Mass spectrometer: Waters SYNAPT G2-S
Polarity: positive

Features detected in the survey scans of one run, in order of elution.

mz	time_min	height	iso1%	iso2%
597.3305	12.12	2.7e3	-	-
213.9697	12.12	2.3e3	-	-
277.1424	12.12	1.9e3	-	-
645.3280	12.12	1.9e3	-	-
118.0863	12.12	1.5e3	-	-
423.3236	12.18	1.0e4	-	-
307.1872	12.18	8.8e3	-	-
240.0926	12.18	2.7e3	-	-
139.9879	12.18	2.3e3	-	-
299.1991	12.26	5.8e3	-	-
317.2095	12.26	3.9e3	-	-
542.2837	12.26	3.9e3	-	-
100.9570	12.26	1.7e3	-	-
365.3186	12.32	8.6e3	-	-
431.3130	12.41	9.8e3	-	-
556.2990	12.41	8.4e3	-	-
240.0970	12.47	5.1e3	-	-
545.2677	12.53	9.5e3	-	-
529.3076	12.61	1.0e4	-	-
563.3508	12.61	5.4e3	-	-
339.1581	12.68	9.3e3	35	-
195.0286	12.68	7.1e3	-	-
237.0755	12.68	7.0e3	24	-
179.0341	12.68	6.0e3	-	-
153.0034	12.68	5.3e3	-	-
134.9928	12.68	4.9e3	-	-
527.3154	12.68	4.3e3	-	-
657.2491	12.68	3.5e3	-	-
137.0084	12.68	3.2e3	-	-
197.0445	12.68	2.5e3	-	-
601.3335	12.68	1.8e3	-	-
167.0190	12.68	1.8e3	-	-
251.0912	12.68	1.8e3	-	-
546.3918	12.76	4.8e3	-	-
118.0654	12.76	2.3e3	-	-
422.2718	12.76	1.5e3	-	-
534.3525	12.82	6.9e3	-	-
641.2664	12.82	3.8e3	-	-
258.1092	12.97	5.5e3	-	-
374.2672	13.03	9.5e3	-	-
